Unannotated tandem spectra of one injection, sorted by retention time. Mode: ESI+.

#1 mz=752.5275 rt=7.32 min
strong (>30%): 752.527 751.524

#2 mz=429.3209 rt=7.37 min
strong (>30%): 429.322
weak (<5%): 406.764 406.264 277.097 274.183 251.082 233.071 207.055 177.115 163.028 135.118 133.089 89.062

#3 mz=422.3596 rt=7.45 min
strong (>30%): 180.991
medium (5-30%): 199.001 162.981 152.996 134.985 133.087 89.062
weak (<5%): 407.329 355.217 311.129 274.180 255.065 239.149 238.057 237.053 195.124 181.995 177.114 163.983 151.098 85.103 71.089

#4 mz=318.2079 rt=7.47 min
strong (>30%): 318.208 277.097 251.082 207.055
medium (5-30%): 296.701 296.195 233.072 227.107 225.066 205.093 189.044 183.080 181.041 163.030 161.065 150.065 149.061 145.017 139.054 106.039 105.035
weak (<5%): 148.059

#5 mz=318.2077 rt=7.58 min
strong (>30%): 318.208 277.098 251.081 207.056 150.066 149.062
medium (5-30%): 296.194 252.084 233.071 227.105 225.065 205.091 189.044 183.078 181.039 163.027 161.067 145.018 139.052 105.034
weak (<5%): 275.190 126.046

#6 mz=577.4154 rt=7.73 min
strong (>30%): 575.416
medium (5-30%): 577.422 397.349
weak (<5%): 398.352

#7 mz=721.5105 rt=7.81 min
strong (>30%): 721.510
weak (<5%): 719.460 718.483 718.428 405.300 337.101 270.319 227.130 184.073 133.087 89.062

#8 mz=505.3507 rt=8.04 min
strong (>30%): 505.352
medium (5-30%): 502.380
weak (<5%): 503.385 503.337 377.191 337.163 199.092 186.091 156.076 98.036

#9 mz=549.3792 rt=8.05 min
strong (>30%): 549.379
medium (5-30%): 547.407 547.364 546.408 337.107
weak (<5%): 547.262 546.482 381.188 338.106 233.079

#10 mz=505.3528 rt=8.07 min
strong (>30%): 505.353
medium (5-30%): 503.387 502.380
weak (<5%): 503.335 377.191 337.163 186.087 142.059

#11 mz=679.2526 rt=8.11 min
strong (>30%): 365.137 337.106
medium (5-30%): 514.414 366.142 338.108
weak (<5%): 677.462 677.232 676.465 676.422 515.414 497.398 496.399 367.144 339.113 243.097 158.082 89.062

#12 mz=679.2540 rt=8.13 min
strong (>30%): 365.138 337.107
medium (5-30%): 514.413 366.141 338.109
weak (<5%): 677.475 677.233 676.461 515.419 513.442 496.409 367.144 184.074 176.093 158.084 140.072 133.084

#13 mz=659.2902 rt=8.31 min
strong (>30%): 659.289
medium (5-30%): 657.456
weak (<5%): 656.449 640.307 639.312 638.317 583.251 582.246 527.186 391.171 365.141

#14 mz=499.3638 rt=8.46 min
strong (>30%): 499.361
medium (5-30%): 497.372 497.325 496.335

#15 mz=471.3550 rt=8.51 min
strong (>30%): 469.363 203.184 137.132
medium (5-30%): 453.342 437.349 425.346 337.106 269.234 177.163 163.115 161.132 139.077 135.117 133.106 95.085

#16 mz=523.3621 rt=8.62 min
strong (>30%): 523.362 521.345

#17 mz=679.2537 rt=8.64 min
strong (>30%): 365.137 337.105
medium (5-30%): 366.139 338.107
weak (<5%): 677.453 676.463 367.143 199.132 133.084

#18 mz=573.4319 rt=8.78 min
strong (>30%): 573.436
medium (5-30%): 337.105
weak (<5%): 571.410 411.365 365.137 338.112 261.110 137.131

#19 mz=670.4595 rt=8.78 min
strong (>30%): 670.460
medium (5-30%): 668.511 667.513 667.456
weak (<5%): 668.446 667.398 622.420 603.404 563.383 447.294 389.248 365.137 175.133

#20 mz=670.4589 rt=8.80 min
strong (>30%): 670.459
medium (5-30%): 667.517
weak (<5%): 668.513 668.456 668.393 667.459 621.412 563.384 505.335 447.294 389.251 233.178 175.134 157.123 157.104 117.090

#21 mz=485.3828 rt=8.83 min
strong (>30%): 485.383
medium (5-30%): 483.351 466.388

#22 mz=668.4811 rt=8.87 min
strong (>30%): 666.500 665.495 665.426 447.292
medium (5-30%): 666.438 621.416 563.377 505.334 407.210 389.246 371.242 365.135 337.107 312.300 278.994 175.135 118.098 117.093

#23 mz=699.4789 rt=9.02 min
strong (>30%): 699.481
weak (<5%): 697.468 696.970 696.464 680.464 679.468 621.419 564.375 563.375 505.335 447.295 389.253 337.108 331.209 233.176 197.151 186.125 184.073 175.134 157.101 117.092 115.075

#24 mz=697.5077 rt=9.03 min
strong (>30%): 695.460 694.461 679.463 621.416 505.343 447.293 389.248 186.125 175.136 117.092
medium (5-30%): 695.531 638.378 637.377 563.380 445.281 349.255 331.207 313.198 233.172 215.146 157.102 115.078

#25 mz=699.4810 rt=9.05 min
strong (>30%): 699.481
weak (<5%): 697.484 696.970 696.468 679.457 621.421 564.380 563.374 506.339 505.331 447.294 445.273 389.255 349.181 233.174 199.169 186.128 184.073 175.134 157.102 133.086 117.092

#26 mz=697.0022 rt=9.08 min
strong (>30%): 695.494 694.477 693.463 677.442 621.420 563.378 505.337 447.295 389.252 371.243 349.190 313.199 197.154 157.106 133.089 117.093 115.078 99.085
medium (5-30%): 423.362 415.232 401.234

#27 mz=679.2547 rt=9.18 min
strong (>30%): 365.137 337.104
medium (5-30%): 366.140 338.110
weak (<5%): 677.465 676.461 367.144 243.099

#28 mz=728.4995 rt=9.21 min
strong (>30%): 728.502
weak (<5%): 725.472 724.974 679.455 621.413 564.384 563.379 505.338 448.299 447.294 389.250 331.208 313.199 244.167 186.125 184.075 175.133 157.123 157.106 117.092 115.079 99.081

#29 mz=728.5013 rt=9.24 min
strong (>30%): 728.502
weak (<5%): 725.550 725.502 724.976 679.461 622.418 621.415 564.383 563.380 506.341 505.335 487.323 447.294 389.252 331.212 313.201 244.168 233.176 186.127 175.133 157.107 117.092

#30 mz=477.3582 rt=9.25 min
strong (>30%): 477.357
medium (5-30%): 476.413
weak (<5%): 477.412

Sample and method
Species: Homo sapiens
Mass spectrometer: maXis
Preparation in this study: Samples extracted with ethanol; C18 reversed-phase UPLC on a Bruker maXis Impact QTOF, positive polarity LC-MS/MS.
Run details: method: C18 RP-UPLC maXis Impact positive mode; clinical group: healthy late preterm infant; material: feces
